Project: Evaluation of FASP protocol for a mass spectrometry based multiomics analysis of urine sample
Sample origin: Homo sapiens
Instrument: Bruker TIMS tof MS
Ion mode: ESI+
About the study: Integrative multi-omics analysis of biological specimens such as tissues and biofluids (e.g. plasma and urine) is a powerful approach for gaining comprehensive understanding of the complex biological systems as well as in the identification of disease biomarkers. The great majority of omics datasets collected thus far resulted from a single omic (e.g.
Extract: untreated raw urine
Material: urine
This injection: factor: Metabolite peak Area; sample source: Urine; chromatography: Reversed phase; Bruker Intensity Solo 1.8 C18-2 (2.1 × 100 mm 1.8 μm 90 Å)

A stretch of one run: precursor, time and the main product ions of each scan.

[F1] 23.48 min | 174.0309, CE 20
41.026:999; 92.357:200; 157.294:200

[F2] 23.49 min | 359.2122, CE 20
68.985:147; 185.029:557; 190.137:147; 195.872:884; 209.967:639; 219.837:147; 223.020:147; 227.946:999; 252.101:147; 253.994:737; 313.341:147; 359.216:410

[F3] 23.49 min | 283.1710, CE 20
41.039:377; 45.032:592; 45.047:237; 47.599:67; 51.826:67; 53.031:67; 55.053:474; 56.710:67; 57.070:999; 60.044:289; 92.587:67; 97.100:370; 97.251:67; 111.080:355; 128.661:67; 140.132:67; 150.243:67; 162.089:67; 174.423:67; 207.363:67; 237.234:422; 239.146:311

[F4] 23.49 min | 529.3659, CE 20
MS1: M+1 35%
45.034:999; 48.062:107; 102.936:107; 107.082:511; 124.146:107; 149.094:392; 182.065:107; 204.926:107; 208.020:107; 247.203:452; 291.229:535; 292.237:143; 294.689:309; 304.756:107; 319.812:226; 331.694:107; 335.668:107; 336.251:606; 362.994:107; 411.773:107; 412.820:107; 435.710:309

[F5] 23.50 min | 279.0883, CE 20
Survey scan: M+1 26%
41.024:401; 55.934:359; 56.941:999; 56.949:366; 59.049:549; 89.937:225; 100.932:612; 113.950:317; 114.957:281; 114.981:225; 116.972:633; 129.980:246; 130.974:246; 132.968:338; 133.998:295; 135.944:246; 153.952:246; 158.971:802; 160.988:626; 162.967:225; 176.982:591; 178.974:267

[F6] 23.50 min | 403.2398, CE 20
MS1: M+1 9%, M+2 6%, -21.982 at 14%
98.882:102; 184.100:102; 258.747:102; 300.851:375; 327.668:102; 336.783:102; 357.052:386; 383.833:102; 403.240:999

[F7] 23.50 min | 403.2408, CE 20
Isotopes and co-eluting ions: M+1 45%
131.167:243; 152.091:243; 200.144:243; 223.847:243; 274.910:243; 317.822:243; 323.827:243; 328.161:783; 330.891:999; 372.931:243; 388.435:243

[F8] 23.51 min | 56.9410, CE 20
46.701:999

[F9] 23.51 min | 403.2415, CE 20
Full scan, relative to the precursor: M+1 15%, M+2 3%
48.051:176; 86.105:176; 94.014:176; 101.095:176; 119.968:176; 161.947:176; 201.991:685; 210.884:176; 233.006:842; 261.983:333; 309.893:999; 313.945:176; 320.293:176; 320.884:176; 324.379:176; 381.055:176; 385.196:176; 403.243:685

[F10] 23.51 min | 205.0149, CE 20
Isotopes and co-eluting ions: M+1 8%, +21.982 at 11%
47.302:300; 54.655:300; 55.934:999; 56.634:300; 71.229:300; 101.839:300; 104.065:300; 106.402:300; 109.572:300; 187.946:300

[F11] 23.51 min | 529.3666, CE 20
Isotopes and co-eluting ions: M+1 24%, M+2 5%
45.034:999; 68.931:140; 69.098:281; 78.920:140; 133.082:546; 177.111:593; 209.114:780; 209.765:140; 228.290:140; 240.803:140; 260.018:140; 291.224:328; 315.171:702; 317.850:140; 377.312:999; 403.235:546; 404.228:890; 415.247:421; 421.883:531; 432.853:546; 454.928:140; 473.143:140

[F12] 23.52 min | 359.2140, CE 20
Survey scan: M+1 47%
41.038:999; 68.015:209; 148.193:209; 176.867:325; 190.168:209; 212.872:859; 232.278:209; 251.889:929; 253.015:209; 280.815:209; 318.088:674; 339.361:209

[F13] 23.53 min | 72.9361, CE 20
48.366:346; 48.464:346; 55.933:999; 61.975:346; 68.878:346; 70.606:346; 70.993:884

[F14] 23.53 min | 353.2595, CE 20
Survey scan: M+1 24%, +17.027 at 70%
56.942:581; 61.043:799; 92.876:164; 130.951:999; 163.873:164; 168.949:618; 198.072:164; 224.205:164; 227.100:164; 250.952:781; 275.082:164; 276.892:527; 295.115:164; 353.261:472

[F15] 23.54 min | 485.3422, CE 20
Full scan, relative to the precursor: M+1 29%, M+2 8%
43.022:42; 45.033:999; 76.947:42; 121.061:319; 221.147:42; 248.944:190; 276.768:42; 284.324:250; 291.216:120; 297.821:42; 299.158:185; 301.827:42; 311.161:185; 311.184:55; 315.169:176; 349.025:162; 350.182:42; 359.202:245; 367.247:42; 384.185:42; 390.809:130; 420.210:42

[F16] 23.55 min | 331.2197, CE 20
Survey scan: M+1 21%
108.954:948; 122.958:863; 130.974:931; 148.920:847; 150.914:847; 165.962:999; 192.935:508; 194.220:152; 199.000:491; 201.922:508; 210.003:610; 220.852:152; 242.949:457; 244.970:694; 270.014:728; 275.154:593; 311.299:152; 331.219:813

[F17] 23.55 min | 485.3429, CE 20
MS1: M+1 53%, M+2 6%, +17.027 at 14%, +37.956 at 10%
45.033:999; 57.072:605; 97.954:91; 170.939:91; 200.193:91; 209.114:323; 225.884:91; 263.087:394; 271.151:282; 287.326:91; 299.146:353; 305.360:91; 310.313:91; 315.176:353; 336.255:373; 347.829:252; 359.204:353; 360.212:182; 362.964:91; 436.448:91

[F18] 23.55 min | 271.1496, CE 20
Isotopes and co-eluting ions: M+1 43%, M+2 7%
59.041:195; 64.091:195; 106.069:195; 122.909:195; 125.905:195; 142.055:195; 149.935:760; 210.982:847; 211.956:565; 244.975:565; 252.081:195; 254.242:912; 255.248:999

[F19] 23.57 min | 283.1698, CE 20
42.035:126; 45.033:999; 55.055:124; 57.071:110; 69.069:226; 71.082:156; 72.042:70; 80.944:113; 109.080:153; 131.968:89; 184.967:97; 195.990:105; 221.114:142; 222.973:129; 240.057:86

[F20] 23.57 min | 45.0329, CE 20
40.597:999

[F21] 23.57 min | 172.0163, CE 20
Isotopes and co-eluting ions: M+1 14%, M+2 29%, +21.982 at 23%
42.052:999; 49.032:999; 65.011:999; 126.873:999

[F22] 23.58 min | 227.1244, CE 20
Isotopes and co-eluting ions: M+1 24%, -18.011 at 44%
43.059:999; 45.347:281; 49.695:281; 92.950:281; 101.815:281; 158.677:281; 172.077:281; 179.742:281; 187.511:281

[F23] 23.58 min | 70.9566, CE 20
50.407:243; 55.933:999; 68.502:243

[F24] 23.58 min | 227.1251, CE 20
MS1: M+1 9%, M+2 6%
43.989:823; 46.064:999; 72.052:500; 92.938:122; 101.039:526; 156.942:378; 171.071:432; 180.860:122; 210.799:122; 222.870:122

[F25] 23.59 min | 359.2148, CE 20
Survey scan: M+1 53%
111.114:592; 173.940:118; 177.205:118; 191.916:434; 207.869:276; 236.281:118; 286.280:460; 292.287:118; 301.129:565; 305.904:131; 312.115:118; 359.215:999

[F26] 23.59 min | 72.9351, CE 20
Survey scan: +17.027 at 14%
49.881:170; 53.725:170; 55.934:999; 57.470:170

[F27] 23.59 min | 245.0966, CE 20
57.069:919; 67.054:145; 137.130:790; 137.975:999; 141.023:145; 164.984:596; 171.939:145; 187.236:145; 237.147:145; 245.095:774

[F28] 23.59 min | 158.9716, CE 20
49.162:75; 56.941:999; 59.049:416; 73.808:75; 75.623:75; 114.092:75; 132.966:291; 136.050:75; 143.674:75; 156.302:75

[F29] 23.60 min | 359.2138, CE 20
55.053:999; 102.946:471; 120.954:716; 172.785:170; 204.931:170; 205.142:170; 209.935:434; 210.892:396; 243.840:170; 264.235:170; 279.720:170; 294.915:170; 296.326:170; 332.153:170; 335.340:170; 353.951:170

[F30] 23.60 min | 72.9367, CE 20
47.018:290; 52.973:290; 55.933:999; 59.457:290; 69.215:290

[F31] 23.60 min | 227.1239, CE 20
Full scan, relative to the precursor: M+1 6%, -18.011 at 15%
43.053:612; 46.899:184; 118.920:999; 120.953:816; 131.052:184; 168.031:184; 217.034:184; 224.978:184

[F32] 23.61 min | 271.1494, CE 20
43.017:999; 55.933:593; 55.980:169; 67.013:152; 70.072:576; 81.069:525; 81.997:152; 90.901:626; 99.935:152; 137.167:152; 166.958:423; 207.259:152; 210.964:254; 213.207:152; 217.085:152; 254.247:559; 255.247:643; 263.857:152

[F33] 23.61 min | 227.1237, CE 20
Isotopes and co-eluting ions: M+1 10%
46.063:999; 52.047:145; 87.946:145; 110.998:145; 123.146:145; 154.060:596; 171.877:500; 221.105:145

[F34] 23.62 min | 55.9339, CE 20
41.234:281; 48.331:281; 49.837:281; 54.015:281; 55.934:999

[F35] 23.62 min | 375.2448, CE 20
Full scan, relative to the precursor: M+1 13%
43.054:128; 74.108:24; 86.013:24; 113.007:24; 114.955:133; 124.023:24; 147.954:59; 163.127:24; 168.082:24; 189.895:115; 215.111:24; 219.025:24; 221.951:24; 225.959:24; 263.931:35; 285.773:24; 352.247:24; 361.272:24; 375.244:999

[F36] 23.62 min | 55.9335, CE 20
41.940:191; 50.753:191; 55.933:999

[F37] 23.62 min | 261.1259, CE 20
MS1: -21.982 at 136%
40.911:170; 55.932:735; 103.998:170; 116.960:999; 166.083:170; 169.037:170; 187.019:698; 218.983:584; 224.011:264; 255.823:170; 261.125:547

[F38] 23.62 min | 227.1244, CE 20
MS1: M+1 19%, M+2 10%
45.032:893; 55.936:999; 60.985:786; 102.020:191; 113.061:191; 125.090:191; 156.051:191; 158.068:191; 221.750:191

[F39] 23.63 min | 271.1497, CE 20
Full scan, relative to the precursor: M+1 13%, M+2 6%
94.060:710; 143.074:777; 198.214:200; 206.080:200; 210.943:999; 228.233:200; 254.241:666

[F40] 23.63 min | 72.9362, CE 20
40.367:134; 55.933:999; 72.935:984

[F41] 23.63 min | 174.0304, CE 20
40.904:191; 63.022:999; 68.018:191; 95.055:191; 112.847:191; 148.013:191

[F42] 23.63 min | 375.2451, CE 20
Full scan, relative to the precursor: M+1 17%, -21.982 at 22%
65.928:94; 77.017:26; 110.945:24; 147.100:24; 226.849:24; 254.009:24; 267.895:113; 299.364:24; 312.923:102; 362.707:24; 365.160:24; 375.245:999

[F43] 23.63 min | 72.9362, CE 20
40.094:999; 43.732:999; 47.724:999; 49.198:999; 68.580:999; 69.978:999

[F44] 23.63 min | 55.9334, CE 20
40.898:86; 53.275:86; 55.933:999

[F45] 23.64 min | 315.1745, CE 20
56.964:536; 61.040:389; 114.009:95; 119.853:95; 130.976:368; 132.903:568; 170.951:95; 177.909:999; 178.917:442; 202.964:305; 207.939:599; 211.960:421; 223.204:105; 253.175:95; 281.922:95; 298.981:95

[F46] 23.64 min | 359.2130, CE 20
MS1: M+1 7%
150.912:540; 162.830:648; 197.785:243; 237.108:243; 245.891:243; 281.221:243; 288.919:648; 359.213:999

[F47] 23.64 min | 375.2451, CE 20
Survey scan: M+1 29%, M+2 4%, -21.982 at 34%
73.066:148; 151.168:27; 168.923:166; 191.892:27; 217.156:121; 247.194:27; 249.105:85; 302.330:27; 309.013:27; 313.989:27; 372.746:97; 375.246:999

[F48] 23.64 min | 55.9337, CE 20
40.495:73; 47.109:73; 55.934:999

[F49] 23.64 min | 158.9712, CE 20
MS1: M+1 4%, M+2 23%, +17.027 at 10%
46.042:161; 55.933:999; 56.943:642; 70.052:161; 99.082:161

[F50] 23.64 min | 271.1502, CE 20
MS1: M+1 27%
53.037:728; 55.053:999; 55.933:813; 60.989:152; 169.219:152; 178.902:965; 217.907:152; 241.958:152; 252.740:152

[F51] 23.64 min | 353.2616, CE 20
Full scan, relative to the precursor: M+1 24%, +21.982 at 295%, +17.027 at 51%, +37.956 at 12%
48.908:125; 57.068:916; 61.037:999; 73.028:846; 89.941:125; 102.901:125; 125.164:125; 134.999:888; 146.988:708; 149.009:416; 158.816:125; 160.966:971; 164.918:333; 194.135:125; 277.978:125; 284.011:125; 295.893:125

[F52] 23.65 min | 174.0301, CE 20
54.940:912; 55.057:999; 70.908:195; 71.930:195; 77.992:195; 91.105:195

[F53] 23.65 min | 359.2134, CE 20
68.962:264; 127.888:999; 165.877:264; 248.020:264; 299.990:881; 314.006:264; 359.214:911

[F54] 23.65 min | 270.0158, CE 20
42.011:138; 45.033:999; 69.001:138; 72.947:569; 120.956:815; 127.961:138; 150.913:384; 160.908:707; 162.898:384; 169.995:138; 173.128:138; 184.083:138; 194.111:138; 256.759:138

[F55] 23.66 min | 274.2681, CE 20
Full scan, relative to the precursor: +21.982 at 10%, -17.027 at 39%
50.066:155; 57.035:999; 103.911:155; 164.068:155; 201.124:999; 219.134:155; 251.837:155; 274.269:448

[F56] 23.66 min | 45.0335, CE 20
42.082:999

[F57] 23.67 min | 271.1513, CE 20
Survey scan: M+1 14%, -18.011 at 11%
53.902:145; 71.085:403; 91.869:145; 125.942:628; 132.902:999; 133.830:145; 145.962:709; 148.994:612; 150.914:483; 150.933:870; 152.931:419; 167.913:596; 242.238:226; 246.992:644; 254.247:838; 268.773:145

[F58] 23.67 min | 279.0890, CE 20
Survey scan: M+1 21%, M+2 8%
40.009:108; 41.039:674; 56.941:445; 70.923:421; 73.108:108; 100.967:337; 102.948:518; 105.958:698; 114.957:433; 114.981:530; 117.932:734; 129.067:746; 130.904:108; 130.978:999; 146.945:433; 153.952:481; 160.988:481; 172.015:337; 176.981:325; 177.970:481; 219.055:421; 279.092:325

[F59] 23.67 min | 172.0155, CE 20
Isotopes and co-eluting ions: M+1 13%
45.614:999; 49.370:999; 50.686:999; 54.915:999; 57.077:999; 81.501:999; 81.802:999; 100.314:999; 112.297:999; 167.956:999

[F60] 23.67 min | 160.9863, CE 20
40.559:180; 43.053:999; 45.212:180; 48.788:180; 70.941:799; 82.224:180; 98.637:180; 110.267:180; 113.935:180; 114.240:180; 130.433:180
